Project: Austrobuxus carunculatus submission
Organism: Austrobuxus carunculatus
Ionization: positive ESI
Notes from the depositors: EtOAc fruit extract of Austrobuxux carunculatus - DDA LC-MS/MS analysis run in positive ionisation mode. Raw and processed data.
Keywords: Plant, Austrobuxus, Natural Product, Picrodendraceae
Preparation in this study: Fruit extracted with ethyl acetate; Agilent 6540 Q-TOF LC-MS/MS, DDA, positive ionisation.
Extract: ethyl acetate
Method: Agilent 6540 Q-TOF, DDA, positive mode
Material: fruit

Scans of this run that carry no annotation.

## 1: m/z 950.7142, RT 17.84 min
314.2167 | 2
546.3818 | 2
582.3774 | 3
638.4703 | 3
654.4747 | 2
655.4877 | 5
670.4792 | 2
696.4913 | 3
697.4932 | 3
708.5197 | 2
724.5131 | 3
780.5833 | 4
781.5897 | 4
796.5771 | 4
798.5941 | 5
810.5930 | 3
820.6163 | 10
821.6234 | 19
822.6183 | 3
832.6122 | 3
834.6224 | 2
838.6260 | 8
861.6207 | 3
862.6245 | 39
863.6290 | 3
932.7020 | 28
933.7097 | 5
950.7135 | 100

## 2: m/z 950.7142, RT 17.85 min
121.1023 | 3
377.1938 | 3
537.3998 | 3
548.3705 | 3
601.4085 | 2
668.4589 | 3
669.4897 | 3
697.4958 | 3
708.5244 | 2
721.5422 | 2
724.5173 | 3
781.5891 | 5
796.5770 | 3
798.5931 | 4
810.5911 | 4
819.6043 | 3
820.5764 | 3
820.6130 | 11
821.6191 | 19
822.6298 | 3
834.6339 | 2
838.6219 | 9
861.6227 | 4
862.6262 | 23
863.6289 | 6
932.7056 | 21
933.7090 | 2
950.7148 | 100

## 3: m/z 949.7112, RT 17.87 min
501.3520 | 2
557.3818 | 2
585.3707 | 1
651.4567 | 2
653.4751 | 4
654.4766 | 2
668.4594 | 1
669.4667 | 2
696.4898 | 6
707.5222 | 3
747.5087 | 2
765.5574 | 4
766.5690 | 2
780.5848 | 2
797.5904 | 3
809.5919 | 5
819.6037 | 9
820.6169 | 28
821.6232 | 7
831.6089 | 2
837.6213 | 9
838.6211 | 2
849.6169 | 2
861.6230 | 18
862.6224 | 6
931.6990 | 18
932.7048 | 2
949.7109 | 100

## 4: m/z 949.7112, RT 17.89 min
439.3156 | 2
600.4027 | 2
635.4612 | 2
637.4791 | 2
639.3843 | 2
641.5075 | 2
668.4679 | 2
669.4668 | 3
696.4942 | 3
706.5112 | 2
709.5029 | 4
765.5604 | 4
777.5690 | 3
778.5699 | 2
779.5767 | 2
781.5867 | 3
809.5941 | 3
818.5500 | 2
819.6130 | 11
820.6172 | 30
821.6078 | 8
837.6182 | 13
838.6260 | 2
861.6203 | 18
862.6218 | 6
931.6969 | 13
932.7018 | 4
949.7103 | 100

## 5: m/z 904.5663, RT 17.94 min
244.1369 | 2
436.2642 | 2
459.2213 | 2
460.2227 | 2
462.2325 | 2
493.2523 | 6
515.2399 | 3
519.2389 | 2
520.2466 | 12
521.2512 | 6
534.2556 | 3
548.2744 | 3
549.2806 | 2
576.2709 | 3
592.2668 | 3
593.2775 | 2
594.2759 | 4
606.2837 | 23
607.2855 | 36
636.2877 | 4
662.2998 | 3
704.3537 | 2
886.5570 | 8
887.5620 | 11
888.5770 | 2
904.5657 | 100

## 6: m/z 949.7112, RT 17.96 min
317.2092 | 5
485.3582 | 2
637.4799 | 4
653.4720 | 4
667.4542 | 3
669.4673 | 3
696.4974 | 3
697.4615 | 2
709.4985 | 2
751.5421 | 2
765.5640 | 2
777.5594 | 2
779.5794 | 5
780.5843 | 2
809.5890 | 3
819.5706 | 4
819.6094 | 8
820.6111 | 8
821.5911 | 25
822.5946 | 8
837.6202 | 6
838.6130 | 2
849.6171 | 2
861.6194 | 25
862.6226 | 5
931.7002 | 22
932.7076 | 7
949.7086 | 100

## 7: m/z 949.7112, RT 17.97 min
525.3913 | 2
559.3566 | 1
635.4617 | 3
637.4839 | 3
653.4775 | 3
669.4714 | 3
670.4797 | 2
671.4812 | 2
696.4921 | 5
709.5084 | 2
721.4984 | 2
779.5740 | 3
780.5835 | 3
797.5969 | 3
810.5911 | 2
819.6053 | 7
820.6176 | 13
821.5896 | 25
822.5913 | 7
831.6085 | 3
837.6218 | 5
838.6226 | 3
861.6219 | 19
862.6251 | 5
903.6683 | 2
931.7016 | 15
932.7052 | 5
949.7105 | 100

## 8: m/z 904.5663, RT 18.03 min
488.2546 | 4
515.2460 | 6
516.2490 | 4
520.2474 | 4
532.2392 | 6
547.2695 | 15
548.2731 | 44
575.2660 | 64
576.2675 | 100
577.2689 | 6
591.2537 | 5
592.2614 | 10
593.2618 | 4
594.2836 | 8
607.2820 | 5
661.3021 | 38
662.3030 | 85
663.3045 | 6
870.5561 | 9
886.5612 | 11
887.5650 | 15
904.5649 | 96

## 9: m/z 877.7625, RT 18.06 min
123.0418 | 1
129.9850 | 1
439.3384 | 1
451.3750 | 7
877.7620 | 100

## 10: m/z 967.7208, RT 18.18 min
207.0988 | 7
265.1410 | 6
335.2224 | 6
685.4661 | 14
707.4877 | 6
725.4958 | 62
726.4972 | 9
727.5106 | 12
749.4997 | 9
749.5258 | 7
766.6080 | 12
791.5466 | 8
792.5457 | 6
809.5844 | 6
819.5756 | 7
819.6009 | 6
837.5863 | 26
838.6075 | 7
839.5994 | 35
840.6083 | 7
861.6221 | 23
862.6296 | 5
867.6346 | 6
879.6327 | 66
880.6300 | 17
949.7104 | 25
950.7156 | 6
967.7214 | 100

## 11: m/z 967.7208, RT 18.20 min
335.2225 | 8
599.4271 | 7
655.4879 | 10
685.4644 | 19
686.5031 | 11
725.4957 | 74
726.4981 | 14
727.5086 | 15
739.5491 | 10
750.5392 | 9
766.6067 | 7
767.5408 | 22
779.5460 | 9
781.5916 | 11
791.5408 | 11
821.5892 | 10
821.6180 | 8
837.5833 | 18
837.6140 | 9
838.5977 | 9
839.6017 | 37
840.6040 | 26
861.6191 | 25
879.6321 | 84
880.6355 | 16
931.7017 | 9
949.7112 | 15
967.7175 | 100

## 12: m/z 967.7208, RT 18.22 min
335.2156 | 10
527.4067 | 7
559.3992 | 8
655.4901 | 7
668.4612 | 7
685.4623 | 8
686.5066 | 8
725.4942 | 30
727.5115 | 13
739.5098 | 8
749.5321 | 16
750.5403 | 9
767.5452 | 19
791.5433 | 12
819.6111 | 6
820.6165 | 9
821.5851 | 12
823.6028 | 7
837.6145 | 14
838.6299 | 13
839.6002 | 47
855.6328 | 7
861.6204 | 15
862.6198 | 8
879.6329 | 73
880.6356 | 21
949.7085 | 13
967.7213 | 100
